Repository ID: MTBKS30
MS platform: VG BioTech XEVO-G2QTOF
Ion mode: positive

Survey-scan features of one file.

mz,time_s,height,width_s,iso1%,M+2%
567.212,324,2.7e3,4,-,-
565.210,325,2.5e4,4,31,-
547.201,325,1.7e3,3,-,-
529.197,326,3.9e3,9,19,4
509.180,326,9.6e3,9,31,13
545.201,326,1.6e4,9,-,-
568.217,326,1.9e3,8,-,-
427.144,327,2.6e3,2,19,-
273.258,327,3.1e3,3,-,-
589.198,327,2.2e3,3,-,-
546.205,328,5.0e3,8,-,-
295.103,328,6.7e3,3,12,-
265.092,328,2.4e3,2,-,-
137.133,328,7.3e3,4,12,-
259.082,328,3.2e3,3,-,-
487.194,328,2.1e3,4,25,7
241.071,328,1.8e3,3,16,-
317.196,328,1.8e3,3,-,-
466.265,328,3.9e3,3,-,-
494.295,328,3.8e3,4,-,-
1251.310,329,2.2e3,6,31,17
1153.344,329,3.1e3,7,-,-
1053.371,329,2.1e3,4,-,-
1170.353,330,2.3e3,8,-,-
527.191,330,5.5e4,10,32,-
1151.338,330,1.1e4,8,-,-
1249.306,330,6.0e3,7,61,-
1169.350,330,3.6e3,7,-,-
1152.342,330,6.6e3,8,-,-
625.158,331,2.8e4,10,31,13
607.148,331,3.9e3,5,36,-
666.185,331,3.8e3,9,-,-
1170.372,331,1.8e3,1,-,-
547.205,334,2.1e3,6,-,-
511.196,336,3.1e3,3,-,-
465.192,337,3.5e3,3,-,-
588.262,339,7.3e3,3,37,13
544.217,342,3.4e3,4,36,12
565.147,342,2.8e3,4,-,-
492.174,342,2.7e3,3,-,-
463.175,342,3.2e3,4,-,-
509.180,342,6.1e4,4,-,-
527.191,342,3.2e4,4,32,-
491.170,342,9.3e3,4,-,-
636.321,342,5.4e3,3,-,-
510.184,343,2.0e4,4,41,10
530.209,343,2.5e3,3,36,11
637.324,343,2.0e3,4,30,-
529.205,343,9.6e3,3,-,-
549.215,343,3.1e3,3,-,-
493.184,343,1.8e3,2,26,-
512.202,343,2.1e3,3,18,-
503.210,345,3.8e3,4,32,-
717.307,345,2.1e3,4,-,-
690.222,346,4.5e3,3,-,-
547.200,346,2.1e3,5,-,-
691.225,346,1.7e3,3,-,-
599.203,347,2.5e3,3,-,-
597.200,348,2.1e4,4,-,-
598.203,348,6.1e3,4,-,-
531.206,350,4.9e3,4,-,-
512.200,352,3.6e3,5,25,-
1021.383,352,1.8e3,3,-,-
1140.384,352,1.7e3,1,-,-
650.192,352,3.3e3,6,-,-
1120.354,352,3.1e3,4,-,-
530.211,352,2.2e3,4,-,-
563.196,352,1.7e3,4,-,-
483.202,352,3.1e4,6,29,6
611.168,352,7.5e3,6,26,-
609.165,352,5.8e4,7,-,-
1138.366,352,1.3e4,5,45,-
511.197,352,1.0e4,6,-,-
529.208,352,7.1e3,5,-,-
1119.353,352,5.0e3,4,-,-
563.202,352,1.9e3,1,28,22
1217.319,352,2.2e3,3,-,-
1137.362,353,2.0e4,5,-,-
610.168,353,1.9e4,7,-,-
1140.369,353,1.8e3,4,25,-
643.384,357,1.8e3,3,-,-
600.295,358,2.0e3,3,34,9
564.199,359,2.2e3,6,-,-
563.195,359,6.6e3,6,-,-
662.264,359,2.7e3,3,-,-
492.174,361,7.3e3,4,-,-
544.219,362,1.0e4,4,31,-
491.171,362,2.5e4,4,-,-
1018.355,362,2.9e3,2,-,-
565.149,362,5.2e3,4,27,14
493.177,362,2.0e3,2,-,-
509.181,362,7.9e4,4,33,7
1017.354,362,4.7e3,3,-,-
572.250,362,2.5e3,4,34,8
1070.403,362,1.6e3,2,79,-
211.134,364,3.4e3,3,14,-
493.186,372,2.5e3,3,-,-
512.200,372,2.7e3,3,-,-
511.197,373,7.7e3,3,-,-
674.227,376,1.6e3,2,-,-
708.368,378,5.6e3,3,-,-
707.364,378,1.4e4,3,-,-
423.289,378,2.4e3,2,25,-
544.218,380,5.9e3,5,-,-
1091.329,380,1.7e3,4,-,-
511.188,380,3.6e3,3,16,-
545.221,380,1.7e3,5,29,-
509.181,380,5.2e4,4,-,-
565.148,380,2.6e3,4,28,14
523.195,380,2.5e3,3,24,-
1070.400,380,2.4e3,3,-,-
219.175,381,5.4e3,3,-,-
510.184,381,1.7e4,4,-,-
121.101,381,2.1e3,4,-,-
465.229,385,8.4e3,3,33,-
565.212,385,8.8e3,4,31,12
554.252,387,4.5e3,4,-,-
517.227,387,1.9e3,3,-,-
553.248,388,1.5e4,4,-,-
535.237,388,1.3e4,4,32,-
529.191,388,2.7e3,4,32,-
709.380,388,2.7e3,3,-,-
589.212,388,2.5e3,3,31,-
619.316,389,2.4e3,3,-,-
618.312,390,7.0e3,3,-,-
512.202,397,2.9e3,3,-,-
449.197,397,2.9e3,3,-,-
1021.386,397,2.7e3,3,-,-
549.155,397,2.7e3,4,26,13
493.187,397,5.7e4,4,32,8
565.149,397,2.0e3,3,27,-
511.197,397,9.6e3,4,-,-
1054.379,397,2.1e3,2,-,-
568.220,397,1.9e3,3,-,-
509.182,398,1.3e4,3,31,-
544.220,398,1.8e3,4,-,-
1037.382,398,5.6e3,3,62,21
527.193,398,1.3e5,4,33,7
1053.376,398,3.3e3,3,-,-
535.237,399,3.2e3,4,-,-
333.087,399,2.1e3,6,-,-
503.211,404,2.7e3,4,32,-
441.300,408,2.1e3,3,-,-
519.205,410,2.7e3,4,24,-
509.181,410,1.9e3,3,31,-
565.211,411,2.5e3,4,-,-
671.343,414,1.8e3,1,-,-
533.221,415,7.8e3,5,-,-
534.225,416,2.3e3,5,-,-
539.267,422,2.2e3,4,30,-
405.280,423,1.7e3,4,-,-
529.191,430,1.8e3,4,-,-
589.213,430,1.8e3,3,-,-
230.249,441,6.2e3,4,18,2
177.055,447,3.8e3,4,11,-
149.024,447,3.6e3,4,15,-
449.233,449,3.1e3,3,-,-
533.221,460,1.8e3,4,-,-
549.153,463,3.0e3,5,34,-
493.186,463,6.5e3,4,-,-
325.088,463,2.8e3,6,-,-
511.196,463,1.1e5,4,32,-
1021.384,463,1.4e4,3,64,22
513.203,463,7.5e3,4,-,-
528.223,463,2.6e3,3,-,-
494.190,464,2.2e3,4,18,-
258.280,494,1.9e3,4,17,-
353.269,503,1.8e3,3,-,-
523.275,526,1.7e3,3,29,-
478.295,545,3.9e3,4,-,-
520.341,548,7.3e3,5,30,-
353.269,551,3.8e3,4,-,-
520.341,558,1.7e3,1,-,-
520.344,560,2.0e3,4,-,-
496.341,591,1.7e3,3,-,-
111.021,643,6.5e3,123,-,-
112.018,644,2.5e3,90,-,-
598.629,653,2.7e3,3,40,9
263.238,654,2.2e3,3,23,-
267.269,656,6.5e3,8,20,-
626.660,656,2.3e3,2,45,-
181.123,656,3.2e3,5,-,-
599.409,657,6.2e3,2,-,-
600.415,657,5.1e3,1,37,10
616.411,657,4.4e3,2,-,-
633.415,657,2.3e3,2,-,-
317.211,657,1.9e3,2,26,-
617.418,657,5.0e3,2,44,11
615.405,657,2.3e3,4,-,-
283.264,659,5.6e3,9,-,-
636.258,661,8.1e3,3,-,-
637.265,661,3.1e4,3,39,9
777.250,661,1.9e3,1,-,-
793.243,661,4.5e3,3,38,15
281.248,662,1.9e3,4,-,-
338.342,663,6.2e3,4,22,-
609.270,664,2.1e3,3,-,-
147.931,664,4.0e3,27,-,-
625.266,664,1.8e3,2,-,-
85.077,664,2.4e3,25,-,-
